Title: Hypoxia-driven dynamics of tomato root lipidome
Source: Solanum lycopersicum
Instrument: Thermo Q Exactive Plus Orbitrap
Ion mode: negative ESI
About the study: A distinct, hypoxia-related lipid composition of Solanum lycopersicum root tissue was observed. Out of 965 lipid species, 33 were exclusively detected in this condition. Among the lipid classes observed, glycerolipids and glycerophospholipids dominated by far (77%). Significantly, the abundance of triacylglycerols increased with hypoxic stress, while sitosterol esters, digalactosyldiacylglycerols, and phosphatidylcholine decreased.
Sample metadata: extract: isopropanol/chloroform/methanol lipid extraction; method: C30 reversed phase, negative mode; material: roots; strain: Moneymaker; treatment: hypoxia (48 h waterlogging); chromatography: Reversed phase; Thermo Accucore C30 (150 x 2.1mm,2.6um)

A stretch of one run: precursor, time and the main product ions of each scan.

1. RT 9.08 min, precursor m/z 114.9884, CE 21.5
dominant (> 50 %): 99.924. major (15–50 %): 68.994. minor (4–15 %): 97.930. trace (≤ 4 %): 114.988.

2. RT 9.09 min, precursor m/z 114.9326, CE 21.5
dominant (> 50 %): 99.924 114.933. major (15–50 %): 68.994. minor (4–15 %): 97.930. trace (≤ 4 %): 51.066 66.999.

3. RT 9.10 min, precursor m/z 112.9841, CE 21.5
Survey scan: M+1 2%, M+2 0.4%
dominant (> 50 %): 68.994. minor (4–15 %): 112.984.

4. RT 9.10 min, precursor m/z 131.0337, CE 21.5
dominant (> 50 %): 99.924 113.925. major (15–50 %): 87.044 131.034. minor (4–15 %): 52.895.

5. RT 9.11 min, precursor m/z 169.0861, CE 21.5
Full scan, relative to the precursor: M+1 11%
dominant (> 50 %): 125.096. major (15–50 %): 169.086. minor (4–15 %): 71.049 125.059.

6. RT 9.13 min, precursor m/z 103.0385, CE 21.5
dominant (> 50 %): 57.033 100.924. major (15–50 %): 59.049 103.039. minor (4–15 %): 96.914.

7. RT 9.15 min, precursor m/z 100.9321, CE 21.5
dominant (> 50 %): 100.932. minor (4–15 %): 70.605.

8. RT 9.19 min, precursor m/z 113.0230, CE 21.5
dominant (> 50 %): 68.994.

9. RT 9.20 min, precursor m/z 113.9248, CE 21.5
dominant (> 50 %): 68.994 69.998 113.925. minor (4–15 %): 97.930. trace (≤ 4 %): 78.932.

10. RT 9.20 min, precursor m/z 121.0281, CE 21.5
dominant (> 50 %): 121.028. trace (≤ 4 %): 54.995 60.062 110.877 116.017.

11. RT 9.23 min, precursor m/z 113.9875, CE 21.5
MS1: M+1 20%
dominant (> 50 %): 68.994 69.998. major (15–50 %): 113.988. minor (4–15 %): 59.049 97.930. trace (≤ 4 %): 77.089.

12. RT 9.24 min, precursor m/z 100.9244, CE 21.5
dominant (> 50 %): 100.925. trace (≤ 4 %): 83.073.

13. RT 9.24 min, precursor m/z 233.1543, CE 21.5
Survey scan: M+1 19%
dominant (> 50 %): 233.154. minor (4–15 %): 70.971. trace (≤ 4 %): 52.037 83.049 159.065 164.803 188.942.

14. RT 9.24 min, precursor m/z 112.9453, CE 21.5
dominant (> 50 %): 68.994.

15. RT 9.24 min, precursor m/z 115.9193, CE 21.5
dominant (> 50 %): 115.919. minor (4–15 %): 99.924.

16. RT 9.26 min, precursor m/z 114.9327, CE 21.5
dominant (> 50 %): 99.924 114.933. major (15–50 %): 68.994. minor (4–15 %): 70.926 70.930 97.930. trace (≤ 4 %): 55.907 63.900.

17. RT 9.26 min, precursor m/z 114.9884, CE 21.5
dominant (> 50 %): 69.098 99.924. major (15–50 %): 68.994. minor (4–15 %): 97.930 114.988. trace (≤ 4 %): 69.932.

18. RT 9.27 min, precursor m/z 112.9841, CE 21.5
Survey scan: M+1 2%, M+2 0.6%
dominant (> 50 %): 68.994. minor (4–15 %): 112.984.

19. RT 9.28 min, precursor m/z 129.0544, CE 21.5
dominant (> 50 %): 58.964 85.028 99.924.

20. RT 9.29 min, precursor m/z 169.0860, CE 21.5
dominant (> 50 %): 125.096. major (15–50 %): 71.090 169.086. minor (4–15 %): 61.956 125.059 150.013.

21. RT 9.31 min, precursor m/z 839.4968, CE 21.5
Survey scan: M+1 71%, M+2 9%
dominant (> 50 %): 839.498. trace (≤ 4 %): 91.912 243.745 570.082 779.504.

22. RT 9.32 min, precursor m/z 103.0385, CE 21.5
dominant (> 50 %): 57.033 100.924. major (15–50 %): 51.983 59.049 103.038.

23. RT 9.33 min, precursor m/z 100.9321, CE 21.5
dominant (> 50 %): 100.932. major (15–50 %): 99.924 100.924. trace (≤ 4 %): 101.023.

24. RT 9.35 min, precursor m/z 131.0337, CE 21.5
dominant (> 50 %): 87.044 99.924 113.925. major (15–50 %): 56.934 59.072 80.028 85.064 88.119 131.034.

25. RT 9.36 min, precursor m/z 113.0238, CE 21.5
dominant (> 50 %): 68.994.

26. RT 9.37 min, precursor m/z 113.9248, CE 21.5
dominant (> 50 %): 68.994 69.998 113.925. minor (4–15 %): 70.945 70.949 97.929.

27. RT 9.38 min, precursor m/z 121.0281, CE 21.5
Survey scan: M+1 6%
dominant (> 50 %): 121.028. trace (≤ 4 %): 84.117 91.038 99.035.

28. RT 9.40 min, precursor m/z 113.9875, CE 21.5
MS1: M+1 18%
dominant (> 50 %): 68.994 69.998. major (15–50 %): 113.988. minor (4–15 %): 97.930.

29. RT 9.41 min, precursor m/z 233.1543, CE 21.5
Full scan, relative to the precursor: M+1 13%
dominant (> 50 %): 233.154. trace (≤ 4 %): 83.049 129.977 130.859 188.941.

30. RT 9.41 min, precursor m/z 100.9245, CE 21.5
dominant (> 50 %): 100.932. major (15–50 %): 99.924 100.924. trace (≤ 4 %): 101.023.

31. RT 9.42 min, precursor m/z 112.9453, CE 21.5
dominant (> 50 %): 68.994.

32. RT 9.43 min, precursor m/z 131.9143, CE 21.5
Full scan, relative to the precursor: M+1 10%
dominant (> 50 %): 115.919. major (15–50 %): 70.647. minor (4–15 %): 99.924 100.932.

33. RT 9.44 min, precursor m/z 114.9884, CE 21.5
dominant (> 50 %): 68.994 99.924. major (15–50 %): 97.930. minor (4–15 %): 65.039 79.021.

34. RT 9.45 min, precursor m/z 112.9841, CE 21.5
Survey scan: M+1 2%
dominant (> 50 %): 68.994. minor (4–15 %): 112.984.

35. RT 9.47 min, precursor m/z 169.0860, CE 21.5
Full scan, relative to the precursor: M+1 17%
dominant (> 50 %): 125.096. major (15–50 %): 71.241 169.086. minor (4–15 %): 56.389 71.237 73.513 82.247.

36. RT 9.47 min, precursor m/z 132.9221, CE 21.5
dominant (> 50 %): 115.919. major (15–50 %): 132.922. minor (4–15 %): 100.932 116.920.

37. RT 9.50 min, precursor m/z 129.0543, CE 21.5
dominant (> 50 %): 68.899 85.028 87.866.

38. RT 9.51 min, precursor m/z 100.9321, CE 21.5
dominant (> 50 %): 100.932. trace (≤ 4 %): 65.031.

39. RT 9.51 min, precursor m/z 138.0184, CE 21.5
dominant (> 50 %): 138.018. minor (4–15 %): 108.020 126.960 130.113.

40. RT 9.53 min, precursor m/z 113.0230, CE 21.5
dominant (> 50 %): 68.994.

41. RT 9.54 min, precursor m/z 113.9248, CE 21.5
dominant (> 50 %): 68.994 69.998 113.925. major (15–50 %): 70.947. minor (4–15 %): 59.049 97.930.

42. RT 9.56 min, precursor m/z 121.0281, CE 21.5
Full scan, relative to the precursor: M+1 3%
dominant (> 50 %): 121.028. minor (4–15 %): 70.826 71.235 71.239. trace (≤ 4 %): 90.912.

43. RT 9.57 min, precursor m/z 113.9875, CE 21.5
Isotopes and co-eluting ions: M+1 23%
dominant (> 50 %): 68.994 69.998. major (15–50 %): 113.988. minor (4–15 %): 97.930. trace (≤ 4 %): 97.963.

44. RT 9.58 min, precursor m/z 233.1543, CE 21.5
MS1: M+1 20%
dominant (> 50 %): 233.154. trace (≤ 4 %): 73.043 83.049 188.942.

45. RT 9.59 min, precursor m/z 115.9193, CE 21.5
dominant (> 50 %): 115.919. minor (4–15 %): 99.924.

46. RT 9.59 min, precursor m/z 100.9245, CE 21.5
dominant (> 50 %): 100.924. major (15–50 %): 70.051. minor (4–15 %): 70.047. trace (≤ 4 %): 56.903.

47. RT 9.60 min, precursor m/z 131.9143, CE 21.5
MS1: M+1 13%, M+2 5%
dominant (> 50 %): 115.919. major (15–50 %): 99.924. minor (4–15 %): 70.966 70.971 100.932.

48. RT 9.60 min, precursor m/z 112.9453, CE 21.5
dominant (> 50 %): 68.994. minor (4–15 %): 69.020.

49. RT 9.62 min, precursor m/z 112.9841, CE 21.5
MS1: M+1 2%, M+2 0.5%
dominant (> 50 %): 68.994. minor (4–15 %): 112.984.

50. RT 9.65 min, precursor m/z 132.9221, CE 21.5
dominant (> 50 %): 115.919. major (15–50 %): 132.922. minor (4–15 %): 100.932 116.919.

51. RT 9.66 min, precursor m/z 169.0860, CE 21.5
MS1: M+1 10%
dominant (> 50 %): 125.096. major (15–50 %): 169.086. minor (4–15 %): 72.931 82.082 107.049 125.059.

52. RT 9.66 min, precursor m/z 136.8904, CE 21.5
dominant (> 50 %): 136.890. minor (4–15 %): 93.033.

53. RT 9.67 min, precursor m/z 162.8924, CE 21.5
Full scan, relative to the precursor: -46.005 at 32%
dominant (> 50 %): 162.892. minor (4–15 %): 118.991 119.049. trace (≤ 4 %): 101.923.

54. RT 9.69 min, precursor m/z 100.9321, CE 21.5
dominant (> 50 %): 100.932. minor (4–15 %): 70.374. trace (≤ 4 %): 70.370.

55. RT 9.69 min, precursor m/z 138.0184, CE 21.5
dominant (> 50 %): 138.018. major (15–50 %): 71.180. minor (4–15 %): 51.515 100.381 121.480 134.583.

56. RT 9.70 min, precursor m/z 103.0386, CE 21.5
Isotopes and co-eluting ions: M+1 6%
dominant (> 50 %): 57.033 100.925. major (15–50 %): 59.049 103.039. minor (4–15 %): 62.963.

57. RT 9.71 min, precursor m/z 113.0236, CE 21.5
dominant (> 50 %): 68.994.

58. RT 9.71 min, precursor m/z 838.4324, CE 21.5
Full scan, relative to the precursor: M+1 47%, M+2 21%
dominant (> 50 %): 838.434. major (15–50 %): 820.423. minor (4–15 %): 486.167. trace (≤ 4 %): 89.899 314.677 412.736.

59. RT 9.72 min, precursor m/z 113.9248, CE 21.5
dominant (> 50 %): 68.994 69.998 113.925. minor (4–15 %): 97.930. trace (≤ 4 %): 59.048.

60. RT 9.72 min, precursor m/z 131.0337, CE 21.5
dominant (> 50 %): 70.063 113.925. major (15–50 %): 87.044 99.924 131.033. minor (4–15 %): 85.064.
